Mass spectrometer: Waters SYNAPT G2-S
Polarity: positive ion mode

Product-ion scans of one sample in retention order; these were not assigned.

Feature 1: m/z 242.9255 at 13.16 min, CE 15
158.074 999
188.109 977
148.086 869
137.046 847
187.085 847
231.990 847
147.055 695
201.123 673
107.093 608
157.085 608
129.046 586
186.097 565
228.023 565
142.837 497
187.031 456
199.118 456
124.090 434
203.084 434
158.092 413
220.130 391
154.067 388
116.151 369
143.011 326
172.109 326
186.076 326
187.102 326

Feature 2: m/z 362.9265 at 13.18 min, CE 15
359.428 999
325.989 928
298.763 856
324.983 595
123.092 500
267.136 500
329.977 500
170.943 452
125.866 428
158.964 425
345.326 380
186.125 357
244.119 357
247.117 357

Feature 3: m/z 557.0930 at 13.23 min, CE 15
557.095 999
226.953 562
545.012 258
354.883 225
150.979 218
189.048 218
286.822 205
268.848 203
135.008 192
218.020 159
552.507 159
279.980 152
555.031 152
434.184 146
158.966 139
208.957 139
299.039 139
408.416 139
518.393 132
109.104 131
217.838 126
407.268 126
548.375 126
227.188 119
531.512 119
200.858 112
216.972 112
253.215 112

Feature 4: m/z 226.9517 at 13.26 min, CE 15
148.089 999
171.095 660
131.065 489
212.141 457
130.078 440
133.042 440
134.097 423
155.059 406
158.083 404
158.097 385
131.060 372
147.081 372
196.110 372
211.061 371
174.884 322
184.033 322
198.124 305
116.047 288
157.077 288
188.118 271
172.091 254

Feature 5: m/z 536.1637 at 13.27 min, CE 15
281.050 999
281.055 535
282.050 356
326.963 243
283.049 236
221.088 189
147.067 157
158.963 146
299.059 139
207.030 118
265.018 118
149.047 107
416.038 99
112.895 96
284.046 92
225.053 89
503.107 87
248.986 85
506.105 84
341.013 81
128.955 74
504.096 70
504.108 69
355.216 66
415.045 65
341.022 52
327.965 49
415.036 49

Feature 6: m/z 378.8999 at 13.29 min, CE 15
329.014 999
192.006 988
109.942 702
346.990 637
361.954 593
377.031 549
313.052 538
272.767 527
214.215 505
326.902 505
355.413 505
368.127 505
157.115 494
273.116 461
147.973 450
237.833 450
364.072 450
151.972 428
267.940 428
334.101 428
319.373 417
320.979 417
112.124 410
121.007 406
176.809 395
250.967 395
345.363 384
140.858 381

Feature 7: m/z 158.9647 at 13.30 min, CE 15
145.081 999
142.064 666
132.075 604
157.089 541
116.065 521
131.059 521
108.077 495
153.807 312

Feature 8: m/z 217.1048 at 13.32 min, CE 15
160.076 999
203.145 849
146.086 772
178.009 724
188.114 575
217.108 575
116.021 500
165.028 475
115.051 450
122.074 450
176.105 400
135.104 399
145.090 392
105.046 375
161.110 375

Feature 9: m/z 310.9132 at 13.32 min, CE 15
230.142 999
147.105 396
173.110 327
185.132 317
131.072 248
149.087 248
194.055 248
211.109 248
282.059 238
124.088 218
190.098 208
285.127 208
200.024 198
146.071 188
147.087 188
254.145 178
295.061 178
227.116 168
238.109 168
214.041 159
104.047 149
212.839 149
255.136 139

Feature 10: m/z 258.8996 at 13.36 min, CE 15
250.138 999
151.098 859
231.083 859
200.105 767
136.086 674
140.066 674
107.059 627
175.067 604
191.152 604
217.106 581
242.118 558
134.077 530
201.107 511
203.081 511
126.092 465
171.106 465
201.139 465
118.065 441
178.140 441
216.120 441
218.192 441
204.104 418
115.056 395
148.105 395
190.116 395
214.160 395
107.075 372
159.080 372

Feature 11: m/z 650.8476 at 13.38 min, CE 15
600.458 999
214.916 708
320.769 694
542.912 680
504.215 597
415.721 555
604.563 541
198.201 541
523.824 541
400.475 527
366.186 486
233.891 472
158.925 458
273.960 444
519.274 444
598.912 444
556.477 430
611.260 430
360.297 416
429.195 416
587.233 416
305.229 402
368.805 402
575.693 402
511.527 389
384.861 375
564.997 375
147.089 361

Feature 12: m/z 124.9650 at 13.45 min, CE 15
109.340 999
103.896 469

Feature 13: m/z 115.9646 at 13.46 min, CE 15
110.931 999

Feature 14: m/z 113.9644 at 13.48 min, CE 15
110.846 999
108.039 599
110.930 566
107.976 500

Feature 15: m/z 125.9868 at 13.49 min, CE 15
107.433 999

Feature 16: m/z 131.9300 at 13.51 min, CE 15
115.964 999

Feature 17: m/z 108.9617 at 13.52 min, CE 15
103.588 999

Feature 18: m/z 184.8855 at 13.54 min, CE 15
101.950 999
100.119 898
104.111 530
136.087 519
166.141 519
147.026 416
128.065 367
130.021 367
124.990 354
107.057 329
149.063 303
112.936 300
117.868 291
121.951 291
142.921 266
160.057 266
154.956 262
100.955 240
104.904 215
133.017 215
143.919 215
104.952 190
130.123 190
102.953 177
140.997 177

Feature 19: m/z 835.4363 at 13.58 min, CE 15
676.548 999
815.058 792
787.420 781
421.118 758
766.378 746
759.888 735
545.955 643
544.988 517
746.393 517
139.053 471
420.739 471
393.728 413
819.412 402
199.070 356
601.308 356
670.301 356
551.782 344
678.618 333
138.053 321
493.720 321
639.320 310
621.341 299
136.078 287
767.922 287
103.054 276
466.724 276
561.270 276
715.334 264

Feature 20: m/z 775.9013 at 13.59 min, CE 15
644.993 999
140.069 824
739.180 732
618.971 709
169.134 662
405.752 627
582.942 523
624.321 523
513.143 476
757.741 465
524.257 453
615.314 407
577.097 395
268.130 383
518.298 383
692.365 372
711.049 372
448.078 337
520.922 337
231.110 302
157.098 279
299.140 279
471.710 279
615.172 279
356.119 267
596.843 267
199.076 256
472.253 256

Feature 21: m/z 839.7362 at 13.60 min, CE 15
777.423 999
243.082 841
136.060 815
831.185 670
662.337 539
613.609 486
801.890 486
354.202 473
757.950 434
774.830 421
136.089 408
519.192 368
773.112 368
643.621 355
754.385 315
417.204 302
622.584 302
639.355 302
286.763 276
624.640 276
210.106 263
267.244 263
387.196 263
429.674 263
719.523 263
242.079 250
183.150 237
645.548 237

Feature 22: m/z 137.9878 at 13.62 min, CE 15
130.987 999
101.868 269
120.843 184
134.159 184
136.114 163
105.115 134
130.091 120
132.002 111
123.118 99

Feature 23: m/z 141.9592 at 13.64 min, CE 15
128.260 999
128.226 549
102.016 146
115.057 119
105.072 111
128.291 99

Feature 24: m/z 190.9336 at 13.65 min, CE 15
135.043 999
160.952 248
136.048 167
108.961 153
160.075 145
107.958 137
149.913 128
149.989 120

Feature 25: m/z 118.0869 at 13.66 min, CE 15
118.085 999

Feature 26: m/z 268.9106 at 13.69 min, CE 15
132.904 999
149.908 588
149.902 469
140.875 367
130.910 339
168.867 321
193.014 312
172.861 292
259.794 257
134.895 220
210.884 211
119.139 192
200.946 192
251.868 192
148.925 174
151.923 165
155.860 165
181.917 164
188.916 156
193.869 156
134.908 152
182.931 147
264.805 147
157.101 146
119.874 137
124.880 137
133.913 137
157.892 137

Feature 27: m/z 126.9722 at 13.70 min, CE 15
124.965 999

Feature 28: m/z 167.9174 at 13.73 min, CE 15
112.959 999
108.961 907
127.057 786
110.961 665
128.974 635
109.054 544
112.955 543

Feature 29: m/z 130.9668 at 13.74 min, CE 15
117.959 999

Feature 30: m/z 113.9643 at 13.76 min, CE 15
102.091 999
103.855 480
104.385 398

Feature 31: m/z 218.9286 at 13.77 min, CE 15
127.055 999
116.928 929
136.932 720
116.950 604
151.923 581
138.962 534
194.880 534
203.145 534
143.072 528
150.905 511
100.957 488
154.067 488
176.119 441
120.954 432
122.978 418
133.914 395
167.916 395
118.920 389
174.063 349
203.042 349
128.063 325

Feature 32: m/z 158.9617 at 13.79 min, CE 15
131.087 999
130.063 697
112.957 441

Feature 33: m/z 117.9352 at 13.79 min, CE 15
102.092 999

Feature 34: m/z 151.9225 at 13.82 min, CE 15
113.964 999
111.970 211

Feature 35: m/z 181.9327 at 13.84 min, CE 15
100.932 999
102.111 389
171.158 296
149.906 259

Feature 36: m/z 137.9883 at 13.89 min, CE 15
119.953 999
121.879 555
131.979 533
110.900 377
103.876 311

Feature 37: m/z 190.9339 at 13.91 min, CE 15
132.903 999
105.966 833
146.927 500
178.029 500
107.964 462
112.962 461
112.969 444
187.833 426
153.915 368
116.933 351
135.044 333
108.963 312
107.049 296
138.066 296
135.871 278
152.903 259
112.957 242

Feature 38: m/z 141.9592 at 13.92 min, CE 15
112.957 999

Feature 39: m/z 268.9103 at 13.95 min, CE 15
132.906 999
150.918 633
192.913 414
166.934 348
133.902 331
210.880 326
140.185 272
185.948 271
190.080 260
189.951 254
155.855 254
210.898 242
168.927 241
121.122 236
149.905 236
214.883 225
120.057 213
181.868 213
192.866 211
184.942 209
192.901 207
242.868 201
174.904 183
240.056 183
228.022 171
187.858 165
218.857 165
166.184 154

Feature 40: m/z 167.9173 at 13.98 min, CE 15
112.957 999
135.014 971
154.991 607
112.926 546
113.967 481
105.955 455
130.968 425

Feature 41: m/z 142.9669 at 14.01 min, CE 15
114.586 999
141.177 945
110.437 854
136.247 793
116.820 427

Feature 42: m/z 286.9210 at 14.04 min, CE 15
209.871 999
210.872 327
227.884 314
212.872 214
209.879 157
250.906 157
192.877 136
222.844 134
234.864 115
229.878 110
217.843 110
264.828 108
242.873 105
137.926 96
212.865 95
225.972 91
162.877 89
229.887 82
262.909 82
190.870 75
190.933 75
213.839 75
146.026 73
229.869 72
132.905 68
192.868 68
149.909 66
210.005 63

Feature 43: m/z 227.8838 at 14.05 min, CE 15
102.016 999
149.907 725
220.833 719
132.905 568
150.912 279
151.190 233
169.910 233
171.858 226
126.917 219
188.082 219
150.917 207
142.088 198
167.913 184
183.912 150
203.827 137
198.931 130
206.822 123
134.899 116
148.908 114
151.921 110
167.918 107
102.948 103
130.907 103
152.902 103
189.871 96

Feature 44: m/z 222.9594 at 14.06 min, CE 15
149.908 999
132.904 892
133.913 593
167.918 321
134.913 294
150.918 228
150.912 220
125.874 211
151.923 211
209.869 210
204.834 200
185.927 194
135.911 172
147.910 161
190.062 155
138.965 144
153.913 126
188.937 122
148.921 115
174.917 109
131.962 105
142.866 105
102.024 100
152.920 89
120.956 83

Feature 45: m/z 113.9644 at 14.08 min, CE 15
107.903 999
107.791 962
110.857 555

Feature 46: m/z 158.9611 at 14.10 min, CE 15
135.013 999
122.177 606

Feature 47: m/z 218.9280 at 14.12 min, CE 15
133.912 999
136.929 880
139.960 764
136.933 690
161.135 529
101.975 500
146.923 426
150.101 382
100.932 323
120.954 279
150.912 279
131.917 249
115.052 235
169.930 220
151.914 206

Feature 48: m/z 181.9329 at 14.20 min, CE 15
100.934 999
116.934 595
133.081 531
167.920 404

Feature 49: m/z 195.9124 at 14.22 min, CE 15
113.963 999
119.120 679
144.966 555
119.137 514
150.912 494
111.882 467
113.073 452
139.106 452
114.121 432
131.017 424
138.069 404
155.055 391
110.072 388
123.044 369
106.900 350
108.054 350
136.932 350
192.779 350
156.963 329
138.965 309
133.105 288

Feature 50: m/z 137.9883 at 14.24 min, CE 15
125.049 999

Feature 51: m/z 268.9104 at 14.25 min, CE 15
132.904 999
210.883 768
149.908 663
166.932 552
212.874 509
192.870 461
195.874 432
167.918 423
166.936 399
141.071 355
150.915 336
126.876 327
247.814 317
207.873 288
147.941 279
214.883 279
185.882 269
199.863 269
187.073 259
237.872 250
153.068 199
218.900 192
224.838 192
151.925 183
168.926 183
208.113 173
192.913 163
148.923 154
